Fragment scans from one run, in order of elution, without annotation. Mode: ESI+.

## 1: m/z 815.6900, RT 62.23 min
# MAIN PEAKS [over 15%]
184.042; 185.036; 797.757
# OTHER PEAKS [up to 15%]
186.083; 796.734

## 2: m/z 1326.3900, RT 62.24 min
# MAIN PEAKS [over 15%]
281.044; 355.138; 357.133; 371.373; 429.216; 430.190; 431.116; 433.047; 446.160; 505.232; 507.092; 1247.096; 1261.890; 1263.345

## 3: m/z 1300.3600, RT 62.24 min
# MAIN PEAKS [over 15%]
1265.362

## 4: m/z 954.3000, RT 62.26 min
# MAIN PEAKS [over 15%]
237.079; 238.080; 239.076
# OTHER PEAKS [up to 15%]
163.061; 223.064; 311.097

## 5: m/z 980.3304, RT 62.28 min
# MAIN PEAKS [over 15%]
237.196; 503.241; 903.328
# OTHER PEAKS [up to 15%]
281.135; 341.068; 355.173; 429.103; 607.470; 615.875; 818.681; 835.749; 919.579; 961.951; 963.210

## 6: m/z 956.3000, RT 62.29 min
# MAIN PEAKS [over 15%]
237.079; 238.080; 239.076
# OTHER PEAKS [up to 15%]
162.035; 163.062; 163.862; 240.077; 250.781; 313.093; 384.074; 597.900; 676.144; 830.274; 900.458

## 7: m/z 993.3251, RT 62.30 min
# MAIN PEAKS [over 15%]
493.463; 760.746; 761.640; 811.837; 829.805; 917.603; 930.241; 933.149; 935.593; 947.658; 960.730; 974.927; 975.806; 976.767

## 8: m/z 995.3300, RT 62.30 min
# MAIN PEAKS [over 15%]
550.047; 596.832; 784.737; 787.057; 835.842; 871.727; 879.552; 908.377; 935.915; 936.816; 963.167; 976.901; 977.784
# OTHER PEAKS [up to 15%]
604.058

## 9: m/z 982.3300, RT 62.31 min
# MAIN PEAKS [over 15%]
835.793; 836.765; 905.358
# OTHER PEAKS [up to 15%]
355.174; 357.335; 503.263; 579.259; 871.923; 923.887; 949.829; 950.688; 964.257; 964.952; 965.761

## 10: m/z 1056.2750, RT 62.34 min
# MAIN PEAKS [over 15%]
266.963; 281.037; 341.083; 341.990; 355.133; 356.044; 371.063; 372.093; 429.071; 430.115; 445.069; 446.125; 519.281; 520.158

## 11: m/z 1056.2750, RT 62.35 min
# MAIN PEAKS [over 15%]
267.000; 281.065; 341.091; 355.096; 371.072; 429.092; 445.128; 519.246
# OTHER PEAKS [up to 15%]
250.957; 297.095; 324.986; 503.103; 593.142; 1038.186

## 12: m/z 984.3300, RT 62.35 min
# MAIN PEAKS [over 15%]
907.301; 966.724
# OTHER PEAKS [up to 15%]
237.015; 281.095; 471.179; 506.276; 550.275; 578.359; 659.539; 783.749; 812.035; 921.955; 926.561; 967.411

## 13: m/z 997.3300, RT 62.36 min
# MAIN PEAKS [over 15%]
813.802; 835.814; 962.088
# OTHER PEAKS [up to 15%]
237.167; 389.258; 504.086; 577.434; 635.593; 790.282; 809.604; 814.974; 826.813; 872.820; 979.775

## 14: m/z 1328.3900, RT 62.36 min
# MAIN PEAKS [over 15%]
296.934; 355.259; 357.069; 358.205; 416.088; 430.911; 447.043; 505.038; 730.251; 968.696; 1264.455; 1265.425; 1268.297; 1269.802

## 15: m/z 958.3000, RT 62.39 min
# MAIN PEAKS [over 15%]
237.080; 238.080; 239.076; 240.077; 901.482
# OTHER PEAKS [up to 15%]
228.928; 456.365; 556.351; 604.382; 668.219; 737.638; 751.251; 849.131; 872.407

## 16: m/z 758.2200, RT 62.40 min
# MAIN PEAKS [over 15%]
149.045; 184.073; 221.084; 225.043; 239.095; 281.051; 299.062; 341.018; 355.070; 359.029; 415.037; 429.089; 503.107
# OTHER PEAKS [up to 15%]
344.977

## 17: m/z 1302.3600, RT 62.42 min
# MAIN PEAKS [over 15%]
93.085; 104.093; 112.974; 195.151; 230.991; 244.026; 677.714; 817.938; 843.032; 874.043; 1203.319; 1244.043; 1262.794; 1297.586

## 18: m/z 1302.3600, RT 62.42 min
# MAIN PEAKS [over 15%]
1267.413

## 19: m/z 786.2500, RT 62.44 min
# MAIN PEAKS [over 15%]
184.035; 726.569; 727.522
# OTHER PEAKS [up to 15%]
185.082; 503.173; 601.588; 602.621; 644.689; 645.742; 667.146; 725.627; 767.777; 768.792

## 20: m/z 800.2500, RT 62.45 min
# MAIN PEAKS [over 15%]
183.965; 659.629; 781.784
# OTHER PEAKS [up to 15%]
184.894; 658.683; 740.643; 741.622; 757.672; 782.748

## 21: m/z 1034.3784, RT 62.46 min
# MAIN PEAKS [over 15%]
578.649; 816.559; 833.890; 839.025; 888.472; 890.573; 894.846; 974.751; 984.729; 1002.953; 1004.238; 1015.915; 1017.034; 1025.843

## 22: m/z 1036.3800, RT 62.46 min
# MAIN PEAKS [over 15%]
433.348; 459.211; 460.236; 461.248; 462.450; 727.301; 729.673; 773.869; 942.939; 976.452; 977.537; 979.058; 1018.085; 1019.150

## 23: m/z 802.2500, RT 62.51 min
# MAIN PEAKS [over 15%]
183.993; 660.655; 759.575
# OTHER PEAKS [up to 15%]
184.950; 355.066; 371.132; 659.774; 661.647; 678.632; 741.674; 742.562; 743.613; 783.859; 784.654

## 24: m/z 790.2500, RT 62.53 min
# MAIN PEAKS [over 15%]
184.025; 185.006
# OTHER PEAKS [up to 15%]
186.092; 605.633; 649.599; 771.776

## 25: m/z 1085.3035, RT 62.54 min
# MAIN PEAKS [over 15%]
250.920; 281.035; 341.013; 355.041; 356.105; 371.142; 372.071; 429.085; 445.108; 461.338; 604.592; 1037.360; 1068.095; 1068.925

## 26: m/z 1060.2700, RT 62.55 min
# MAIN PEAKS [over 15%]
268.999; 281.051; 343.069; 355.091; 356.068; 357.180; 358.133; 371.197; 372.128; 373.095; 431.108; 447.112; 448.224; 1042.049

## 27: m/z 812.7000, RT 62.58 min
# MAIN PEAKS [over 15%]
184.057; 627.566; 753.672; 794.829; 795.766
# OTHER PEAKS [up to 15%]
185.089; 208.021; 341.408; 605.759; 628.720; 632.737; 650.947; 671.771; 752.718

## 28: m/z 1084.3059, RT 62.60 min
# MAIN PEAKS [over 15%]
266.949; 341.017; 355.048; 356.132; 371.068; 372.165; 430.116; 445.206; 446.112; 605.581; 810.799; 1025.077; 1066.984; 1067.979

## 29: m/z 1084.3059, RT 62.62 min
# MAIN PEAKS [over 15%]
266.979; 280.970; 325.188; 341.023; 355.125; 371.158; 429.107; 445.130; 519.177; 1052.592; 1055.792; 1066.049; 1067.166
# OTHER PEAKS [up to 15%]
250.982

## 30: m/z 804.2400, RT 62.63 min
# MAIN PEAKS [over 15%]
184.002; 185.060; 420.303; 663.608; 744.615; 745.516; 760.600; 761.608; 786.680
# OTHER PEAKS [up to 15%]
385.236; 619.576; 679.596; 755.244; 785.766

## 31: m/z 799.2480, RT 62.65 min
# MAIN PEAKS [over 15%]
183.976; 739.684; 781.760
# OTHER PEAKS [up to 15%]
184.861; 264.268; 548.066; 616.678; 657.758; 658.743; 711.687; 740.556; 755.631; 756.589; 780.838

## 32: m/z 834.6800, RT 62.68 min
# MAIN PEAKS [over 15%]
776.693
# OTHER PEAKS [up to 15%]
446.456; 649.689; 652.691; 747.557; 774.697; 775.766; 777.335

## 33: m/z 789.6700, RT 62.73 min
# MAIN PEAKS [over 15%]
184.009; 185.014
# OTHER PEAKS [up to 15%]
185.945; 771.822

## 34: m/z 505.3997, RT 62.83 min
# MAIN PEAKS [over 15%]
221.170; 281.019; 282.028; 283.157; 341.196; 417.134; 431.490; 445.361; 460.394; 487.485; 488.480; 489.243; 497.329
# OTHER PEAKS [up to 15%]
446.779

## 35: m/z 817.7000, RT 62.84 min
# MAIN PEAKS [over 15%]
184.007; 185.007
# OTHER PEAKS [up to 15%]
186.002; 757.659; 758.732; 798.795; 799.756

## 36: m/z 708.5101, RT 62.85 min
# MAIN PEAKS [over 15%]
184.073; 495.266; 551.328; 607.391
# OTHER PEAKS [up to 15%]
185.077; 439.204; 663.452

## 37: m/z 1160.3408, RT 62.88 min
# MAIN PEAKS [over 15%]
355.089; 356.072; 429.141; 430.135; 504.150; 1111.670; 1112.374; 1126.370
# OTHER PEAKS [up to 15%]
281.110; 340.998; 342.055; 371.154; 446.168; 503.234

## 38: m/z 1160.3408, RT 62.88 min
# MAIN PEAKS [over 15%]
354.996; 429.077; 503.094; 1111.204; 1125.299
# OTHER PEAKS [up to 15%]
267.009; 281.096; 340.984; 371.134; 445.042; 577.181; 651.193; 1095.104; 1109.606

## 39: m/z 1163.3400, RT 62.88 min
# MAIN PEAKS [over 15%]
355.055; 429.066; 430.143; 431.153; 1114.348; 1128.389
# OTHER PEAKS [up to 15%]
281.083; 356.117; 357.064; 432.204; 504.223; 505.173; 1112.554; 1113.344

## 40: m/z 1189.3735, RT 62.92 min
# MAIN PEAKS [over 15%]
281.039; 341.131; 355.077; 356.009; 357.142; 371.106; 429.130; 430.221; 431.117; 446.160; 503.240; 504.202; 1113.333; 1127.376

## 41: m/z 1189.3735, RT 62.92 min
# MAIN PEAKS [over 15%]
267.059; 281.148; 341.096; 355.122; 356.207; 429.171; 430.108; 503.228; 504.130; 1111.122; 1112.394; 1126.400
# OTHER PEAKS [up to 15%]
342.056; 372.082

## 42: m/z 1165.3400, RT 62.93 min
# MAIN PEAKS [over 15%]
355.100; 357.054; 430.088; 431.057; 1115.453; 1116.335; 1130.369
# OTHER PEAKS [up to 15%]
343.090; 356.080; 358.047; 429.112; 432.074; 504.200; 506.179

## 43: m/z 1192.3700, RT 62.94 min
# MAIN PEAKS [over 15%]
281.196; 282.079; 341.090; 355.120; 356.107; 357.141; 358.173; 429.147; 430.214; 431.153; 432.173; 433.201; 1115.282; 1129.377

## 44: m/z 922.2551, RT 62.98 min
# MAIN PEAKS [over 15%]
237.068
# OTHER PEAKS [up to 15%]
206.980; 281.056; 311.091; 341.015; 355.093; 371.118; 385.081; 429.131; 445.193; 459.178; 503.136; 533.144; 607.149

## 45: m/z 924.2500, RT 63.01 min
# MAIN PEAKS [over 15%]
237.079; 238.080; 239.076
# OTHER PEAKS [up to 15%]
311.098; 487.800; 907.842

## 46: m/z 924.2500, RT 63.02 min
# MAIN PEAKS [over 15%]
237.074; 238.066; 239.128
# OTHER PEAKS [up to 15%]
207.044; 281.069; 311.097; 312.099; 355.177; 371.173; 373.025; 429.102; 431.102; 447.205; 608.278

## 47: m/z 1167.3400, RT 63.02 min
# MAIN PEAKS [over 15%]
405.009; 453.774; 1151.287

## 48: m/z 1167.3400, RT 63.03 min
# MAIN PEAKS [over 15%]
1118.351; 1132.469

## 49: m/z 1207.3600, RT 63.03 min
# MAIN PEAKS [over 15%]
1028.719; 1189.035; 1207.352
# OTHER PEAKS [up to 15%]
396.321; 635.291; 729.641; 734.486; 811.722; 837.728; 847.984; 1035.829; 1102.838; 1146.255; 1192.377

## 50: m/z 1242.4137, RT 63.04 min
# MAIN PEAKS [over 15%]
389.922; 606.414; 629.612; 660.925; 664.429; 695.477; 840.702; 893.817; 910.906; 1099.962; 1156.210; 1201.601; 1208.201; 1225.170

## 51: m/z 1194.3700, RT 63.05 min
# MAIN PEAKS [over 15%]
282.040; 342.995; 355.097; 356.073; 357.073; 358.046; 428.970; 430.095; 431.105; 432.100; 433.059; 1116.012; 1117.212; 1131.385

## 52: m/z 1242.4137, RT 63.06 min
# MAIN PEAKS [over 15%]
833.955; 835.787; 843.709; 924.015; 971.953; 1018.221; 1098.271; 1180.217; 1182.135; 1183.395; 1210.224; 1211.406; 1224.237; 1225.332

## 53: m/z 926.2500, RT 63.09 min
# MAIN PEAKS [over 15%]
237.057; 238.002; 239.034; 313.168
# OTHER PEAKS [up to 15%]
208.099; 240.061; 311.152; 312.131; 357.161; 371.227; 373.174; 866.694; 894.238; 907.911

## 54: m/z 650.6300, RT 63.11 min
# MAIN PEAKS [over 15%]
632.653
# OTHER PEAKS [up to 15%]
587.577; 594.356; 605.584; 630.734; 633.643

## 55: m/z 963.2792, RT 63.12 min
# MAIN PEAKS [over 15%]
400.995; 587.647; 617.693; 676.882; 683.566; 754.863; 768.768; 782.901; 788.611; 835.125; 851.980; 932.684; 946.000; 946.886

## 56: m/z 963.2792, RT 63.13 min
# MAIN PEAKS [over 15%]
791.842; 809.823; 871.941; 899.831; 902.673; 903.823; 904.739; 917.876; 927.906; 930.919; 931.955; 944.816; 945.841; 946.856

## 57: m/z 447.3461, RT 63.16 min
# MAIN PEAKS [over 15%]
85.094; 99.122; 141.049; 289.145; 307.189
# OTHER PEAKS [up to 15%]
149.049; 431.029

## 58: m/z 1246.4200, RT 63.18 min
# MAIN PEAKS [over 15%]
548.370; 556.547; 648.592; 711.703; 835.795; 907.582; 1002.064; 1084.479; 1106.076; 1186.605; 1187.444; 1211.666; 1214.542; 1228.067

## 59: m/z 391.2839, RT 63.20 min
# MAIN PEAKS [over 15%]
113.060; 148.933; 166.954; 260.962; 279.089
# OTHER PEAKS [up to 15%]
71.080; 373.254

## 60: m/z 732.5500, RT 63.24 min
# MAIN PEAKS [over 15%]
184.014; 364.206; 591.598
# OTHER PEAKS [up to 15%]
369.419; 392.282; 393.305; 420.329; 714.723; 715.588

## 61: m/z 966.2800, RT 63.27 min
# MAIN PEAKS [over 15%]
389.425; 871.680; 872.638; 889.023; 905.840; 917.355; 933.914; 948.036; 948.921; 949.852
# OTHER PEAKS [up to 15%]
371.188; 709.640; 820.040; 903.953

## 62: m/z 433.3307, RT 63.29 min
# MAIN PEAKS [over 15%]
98.984; 149.023; 210.950
# OTHER PEAKS [up to 15%]
208.953; 345.013; 361.024; 363.023

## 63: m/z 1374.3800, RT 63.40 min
# MAIN PEAKS [over 15%]
97.903; 154.049; 249.974; 440.414; 561.035; 635.666; 1109.567; 1244.038; 1262.447; 1262.892; 1263.177; 1297.788; 1306.889; 1338.238

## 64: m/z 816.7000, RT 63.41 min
# MAIN PEAKS [over 15%]
184.005
# OTHER PEAKS [up to 15%]
184.984; 797.758; 798.767

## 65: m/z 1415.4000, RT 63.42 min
# MAIN PEAKS [over 15%]
1354.569; 1385.409; 1415.412
# OTHER PEAKS [up to 15%]
877.206; 955.430; 1113.391; 1130.906; 1194.120; 1317.892; 1355.391; 1364.962; 1369.632; 1397.518; 1401.582

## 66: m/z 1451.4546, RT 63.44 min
# MAIN PEAKS [over 15%]
550.279; 718.631; 720.597; 735.029; 856.567; 875.541; 888.606; 915.560; 1026.528; 1234.941; 1362.140; 1378.197; 1393.025; 1410.391

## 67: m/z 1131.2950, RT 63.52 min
# MAIN PEAKS [over 15%]
280.911; 341.042; 342.078; 355.002; 356.003; 357.040; 371.103; 372.164; 373.174; 429.199; 430.177; 445.158; 446.136; 447.147

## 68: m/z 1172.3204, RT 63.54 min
# MAIN PEAKS [over 15%]
563.695; 578.317; 661.544; 835.652; 838.934; 946.083; 984.162; 1032.168; 1033.055; 1048.401; 1113.882; 1130.181; 1155.058; 1155.963

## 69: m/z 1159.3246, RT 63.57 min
# MAIN PEAKS [over 15%]
267.010; 281.086; 341.048; 355.102; 371.080; 372.240; 429.069; 445.195; 446.258; 836.903; 1057.064; 1078.414; 1141.131; 1142.191

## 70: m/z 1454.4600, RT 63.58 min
# MAIN PEAKS [over 15%]
309.126; 720.601; 863.451; 878.867; 1013.967; 1126.069; 1308.245; 1312.174; 1314.229; 1417.191; 1436.510

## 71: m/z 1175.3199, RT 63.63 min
# MAIN PEAKS [over 15%]
355.294; 429.128; 807.450; 835.596; 836.609; 922.037; 1079.577; 1109.455; 1112.167; 1140.109; 1143.098; 1156.805; 1157.504; 1159.540

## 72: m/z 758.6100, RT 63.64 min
# MAIN PEAKS [over 15%]
184.019; 281.005; 364.256; 367.290; 390.272; 392.289; 395.355; 420.311; 503.128; 699.539; 740.644
# OTHER PEAKS [up to 15%]
339.263; 429.122; 617.584

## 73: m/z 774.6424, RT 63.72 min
# MAIN PEAKS [over 15%]
183.964; 633.634
# OTHER PEAKS [up to 15%]
390.231; 650.586; 731.542; 756.715

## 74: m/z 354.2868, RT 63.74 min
# MAIN PEAKS [over 15%]
103.053; 175.062; 337.203
# OTHER PEAKS [up to 15%]
266.928; 336.415

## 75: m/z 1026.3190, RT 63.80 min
# MAIN PEAKS [over 15%]
977.330
# OTHER PEAKS [up to 15%]
237.013; 755.301; 976.699

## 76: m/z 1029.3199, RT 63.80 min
# MAIN PEAKS [over 15%]
237.079; 238.080; 239.076
# OTHER PEAKS [up to 15%]
163.061; 223.063; 240.077; 311.098

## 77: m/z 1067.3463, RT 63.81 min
# MAIN PEAKS [over 15%]
635.454; 757.606; 1006.408; 1007.719; 1009.856; 1011.683; 1049.037; 1049.914
# OTHER PEAKS [up to 15%]
322.261; 836.616; 858.737; 920.833; 955.633; 980.558

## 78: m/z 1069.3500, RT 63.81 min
# MAIN PEAKS [over 15%]
684.760; 821.852; 839.924; 922.167; 951.945; 981.922; 990.135; 1007.171; 1011.098; 1013.731; 1025.391; 1034.768; 1051.377; 1052.028

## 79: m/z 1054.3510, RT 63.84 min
# MAIN PEAKS [over 15%]
977.328
# OTHER PEAKS [up to 15%]
237.166; 355.179; 415.112; 429.211; 503.256; 692.589; 766.921; 773.509; 811.879; 815.392; 975.907; 1019.311; 1036.192

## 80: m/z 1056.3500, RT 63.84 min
# MAIN PEAKS [over 15%]
237.103; 238.114; 431.135; 549.381; 600.475; 609.359; 624.948; 644.446; 727.555; 768.753; 958.820; 978.390; 979.391; 1038.086

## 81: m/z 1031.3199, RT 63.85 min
# MAIN PEAKS [over 15%]
237.079; 238.080; 239.076; 240.077
# OTHER PEAKS [up to 15%]
163.061; 223.064; 224.065; 225.057; 241.073; 311.098; 313.096

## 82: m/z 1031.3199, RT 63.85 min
# MAIN PEAKS [over 15%]
982.297; 1031.318
# OTHER PEAKS [up to 15%]
237.008; 981.471; 982.916

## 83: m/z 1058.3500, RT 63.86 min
# MAIN PEAKS [over 15%]
980.097; 981.329; 1041.098
# OTHER PEAKS [up to 15%]
445.034; 489.156; 683.428; 713.746; 765.695; 796.692; 887.891; 938.875; 997.104; 998.215; 1009.292

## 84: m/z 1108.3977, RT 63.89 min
# MAIN PEAKS [over 15%]
835.781; 836.771; 849.716; 952.913; 963.000; 981.078; 992.767; 1046.228; 1047.728; 1048.839; 1050.048; 1050.951; 1090.111; 1091.157

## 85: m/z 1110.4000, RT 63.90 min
# MAIN PEAKS [over 15%]
657.745; 715.870; 801.791; 836.504; 873.606; 1011.696; 1021.896; 1023.038; 1050.048; 1050.954; 1051.737; 1074.229; 1092.103; 1093.208

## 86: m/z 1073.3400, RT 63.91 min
# MAIN PEAKS [over 15%]
282.197; 344.080; 355.080; 357.191; 429.174; 447.242; 964.225; 995.385; 996.540; 1010.128; 1013.994; 1024.414; 1055.074; 1056.067

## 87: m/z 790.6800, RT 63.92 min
# MAIN PEAKS [over 15%]
184.015
# OTHER PEAKS [up to 15%]
184.987; 605.604; 649.553; 747.602; 772.747; 790.677

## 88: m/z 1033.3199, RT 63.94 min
# MAIN PEAKS [over 15%]
984.230
# OTHER PEAKS [up to 15%]
239.035; 982.627

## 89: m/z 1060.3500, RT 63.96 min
# MAIN PEAKS [over 15%]
756.689; 835.811; 870.127; 950.113; 979.875; 980.995; 983.237; 986.698; 1000.003; 1004.165; 1011.338; 1017.071; 1042.122; 1043.479

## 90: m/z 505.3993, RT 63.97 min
# MAIN PEAKS [over 15%]
280.969; 283.016; 417.080; 447.233; 459.291; 460.377; 487.421; 488.386
# OTHER PEAKS [up to 15%]
282.039; 342.984; 445.414; 486.452; 489.105; 497.009

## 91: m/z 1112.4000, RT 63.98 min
# MAIN PEAKS [over 15%]
782.873; 813.608; 838.837; 925.017; 954.216; 992.406; 1012.862; 1050.093; 1052.094; 1053.074; 1067.645; 1068.832; 1094.090; 1095.042

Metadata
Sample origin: Mus musculus
MS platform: LTQ Orbitrap Velos
Study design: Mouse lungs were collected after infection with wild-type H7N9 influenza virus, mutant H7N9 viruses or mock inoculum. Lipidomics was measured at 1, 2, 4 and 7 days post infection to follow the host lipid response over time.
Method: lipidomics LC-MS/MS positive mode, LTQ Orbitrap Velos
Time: 4 days
Material: lung
Title: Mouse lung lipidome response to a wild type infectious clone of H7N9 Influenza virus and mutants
